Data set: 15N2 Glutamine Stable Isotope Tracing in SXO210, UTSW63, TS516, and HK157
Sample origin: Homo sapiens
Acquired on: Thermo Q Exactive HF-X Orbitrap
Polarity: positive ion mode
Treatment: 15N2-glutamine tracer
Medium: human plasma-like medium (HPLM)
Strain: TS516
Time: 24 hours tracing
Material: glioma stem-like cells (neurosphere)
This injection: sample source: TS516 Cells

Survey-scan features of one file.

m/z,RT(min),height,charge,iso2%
376.258,1.10,4.2e6,1,-
590.424,1.10,7.0e5,1,-
722.503,1.10,5.9e5,-,-
837.529,1.12,5.7e6,1,-
158.153,1.12,4.1e6,-,-
679.435,1.12,2.2e6,1,11
86.023,1.15,1.2e6,-,-
564.357,1.15,8.5e5,-,-
652.410,1.15,6.6e5,-,-
356.351,1.15,6.5e5,-,-
454.387,1.17,1.5e6,-,-
608.383,1.17,1.0e6,-,-
452.371,1.17,8.0e5,-,-
520.331,1.17,7.7e5,-,-
143.081,1.19,6.8e6,1,-
114.054,1.21,1.1e6,-,-
428.372,1.23,5.6e6,1,-
705.587,1.23,7.6e5,-,-
171.148,1.23,6.1e5,-,-
426.356,1.25,2.9e7,1,2
172.132,1.25,2.2e6,1,-
330.335,1.25,1.1e6,1,-
424.340,1.27,1.7e6,-,-
109.101,1.27,1.2e6,-,-
476.305,1.27,9.5e5,1,-
99.091,1.27,5.9e5,-,-
400.341,1.29,1.7e7,1,-
122.096,1.29,1.4e6,-,-
432.278,1.29,1.2e6,1,-
263.081,1.30,1.9e6,1,-
327.380,1.30,1.8e6,-,-
272.257,1.30,5.9e5,-,-
135.101,1.30,5.7e5,-,-
368.424,1.32,1.1e6,1,-
258.278,1.32,7.4e5,-,-
290.268,1.34,2.5e7,1,1
388.253,1.34,1.6e6,1,-
344.227,1.40,2.0e6,1,-
326.377,1.42,9.5e6,-,-
398.325,1.42,8.8e6,1,-
522.354,1.42,9.0e5,1,-
298.346,1.44,1.8e7,-,-
360.361,1.44,9.9e6,1,-
283.174,1.44,1.8e6,1,-
300.200,1.44,1.8e6,1,-
230.247,1.44,1.7e6,-,-
327.200,1.44,7.2e5,1,-
331.258,1.46,8.9e5,1,-
239.148,1.49,3.7e6,1,-
256.174,1.49,1.4e6,-,-
332.330,1.51,5.8e7,1,2
114.091,1.51,3.5e7,1,-
372.310,1.51,6.1e6,1,-
299.349,1.51,2.6e6,-,-
240.268,1.51,5.8e5,-,-
91.054,1.53,1.1e6,-,-
114.091,1.57,3.8e7,1,-
371.297,1.57,6.5e5,-,-
274.273,1.59,2.9e6,-,-
496.338,1.59,1.9e6,-,-
195.122,1.61,6.8e6,1,-
172.096,1.61,8.1e5,-,-
217.104,1.61,5.7e5,-,-
335.105,1.63,3.4e6,1,6
138.091,1.63,1.2e6,-,-
373.061,1.63,7.0e5,-,-
301.284,1.63,6.2e5,1,-
160.042,1.65,6.8e6,1,2
176.070,1.65,2.9e6,1,-
98.984,1.65,1.2e6,-,-
331.204,1.65,7.7e5,-,-
370.294,1.67,2.6e6,-,-
114.037,1.67,5.9e5,-,-
271.318,1.69,1.2e6,-,-
343.294,1.70,2.0e6,1,-
240.231,1.70,1.6e6,-,-
300.289,1.72,6.8e5,1,-
83.060,1.76,1.5e6,-,-
226.179,1.80,8.9e6,1,-
244.190,1.80,4.0e6,1,-
132.101,1.80,1.8e6,1,-
198.185,1.80,9.1e5,1,-
168.122,1.80,6.8e5,-,-
112.112,1.80,6.8e5,-,-
151.096,1.82,1.5e6,-,-
304.202,1.82,5.9e5,1,-
284.330,1.84,3.2e6,1,-
282.278,1.84,1.1e6,-,-
212.236,1.84,1.0e6,1,-
304.299,1.86,1.2e8,1,1
270.315,1.86,9.4e6,-,-
91.054,1.86,1.2e6,1,-
344.278,1.86,7.5e5,1,-
342.372,1.86,7.3e5,1,-
212.164,1.87,1.5e6,-,-
230.174,1.87,6.4e5,-,-
187.143,1.87,6.1e5,-,-
206.138,1.89,8.0e6,1,-
89.071,1.89,4.5e6,-,-
275.195,1.89,3.7e6,1,-
314.340,1.89,1.6e6,1,-
231.169,1.89,1.1e6,1,-
326.231,1.89,6.9e5,-,-
304.304,1.91,1.1e6,-,-
362.252,1.91,6.8e5,-,-
123.055,1.93,1.7e8,1,-
113.070,1.93,1.0e6,-,-
80.049,1.93,9.0e5,-,-
298.095,1.93,8.6e5,-,-
124.052,1.93,7.6e5,-,-
91.054,1.95,8.1e5,-,-
75.055,2.05,2.8e6,1,-
123.055,2.07,5.5e7,-,-
123.055,2.09,5.4e7,-,-
212.094,2.20,2.6e6,-,-
123.055,2.26,2.2e7,-,-
75.055,2.30,3.7e6,-,-
89.071,2.32,1.2e6,-,-
83.060,2.36,1.5e6,-,-
148.096,2.38,5.8e5,-,-
89.071,2.41,1.4e6,-,-
393.172,2.47,8.2e6,-,-
394.175,2.57,1.2e6,-,-
83.060,2.61,1.8e6,-,-
75.055,2.82,1.2e6,-,-
170.081,2.86,2.8e6,-,-
134.081,2.88,2.7e6,-,-
141.113,2.92,2.1e6,-,-
83.060,2.92,1.8e6,-,-
106.086,2.92,7.9e5,-,-
88.076,2.94,1.7e6,1,-
89.071,3.02,1.4e6,-,-
75.055,3.13,3.1e6,1,-
198.079,3.15,1.2e6,1,-
212.095,3.23,4.1e6,1,-
75.055,3.23,3.2e6,-,-
141.113,3.23,2.3e6,-,-
130.159,3.23,1.9e6,-,-
231.062,3.23,1.3e6,-,-
75.055,3.25,3.0e6,-,-
171.149,3.33,5.8e5,-,-
75.055,3.39,3.4e6,-,-
112.112,3.42,7.0e5,-,-
75.055,3.48,3.1e6,-,-
75.055,3.52,3.4e6,-,-
141.113,3.52,2.6e6,-,-
75.055,3.58,3.3e6,-,-
83.060,3.58,2.2e6,-,-
75.055,3.60,3.5e6,-,-
89.071,3.76,1.8e6,-,-
75.055,3.80,2.6e6,-,-
118.122,3.85,4.7e6,-,-
118.122,3.91,5.4e6,-,-
118.122,3.95,5.7e6,-,-
86.096,3.97,1.1e6,1,-
118.123,4.03,6.7e6,1,-
75.055,4.05,2.5e6,-,-
86.096,4.05,1.3e6,1,-
118.122,4.09,7.5e6,1,-
246.170,4.17,8.6e6,1,-
148.097,4.20,3.2e6,1,-
101.071,4.20,9.4e5,-,-
230.247,4.22,1.3e6,1,-
136.061,4.24,1.2e6,-,-
171.149,4.24,5.7e5,-,-
268.103,4.38,1.9e7,1,2
269.100,4.38,6.5e6,1,3
136.062,4.38,4.7e6,1,2
134.117,4.38,4.6e6,1,-
137.058,4.38,1.0e6,1,-
114.066,4.44,1.7e6,-,-
226.083,4.46,1.1e6,1,-
150.112,4.46,8.6e5,1,13
142.122,4.46,6.9e5,-,-
210.109,4.48,4.1e6,1,-
170.117,4.48,2.9e6,1,-
114.066,4.50,2.1e7,-,-
188.127,4.50,1.1e6,1,-
112.050,4.50,5.7e5,-,-
232.154,4.52,3.5e7,1,-
85.028,4.52,6.8e5,1,-
152.021,4.52,6.4e5,-,-
112.050,4.56,5.9e5,-,-
114.066,4.57,6.2e7,1,-
136.048,4.59,1.7e6,-,-
227.124,4.59,1.4e6,1,-
152.022,4.59,1.2e6,-,-
114.066,4.63,5.8e7,1,-
102.127,4.63,1.9e6,-,-
141.113,4.63,1.1e6,-,-
121.039,4.65,6.5e5,-,-
137.046,4.67,3.0e6,-,-
139.050,4.67,7.0e5,1,-
75.055,4.69,1.1e6,-,-
222.115,4.71,2.1e7,1,2
137.046,4.71,1.2e7,-,-
260.071,4.71,3.5e6,1,3
244.097,4.71,2.8e6,1,3
126.066,4.71,2.0e6,1,-
269.017,4.71,6.8e5,1,7
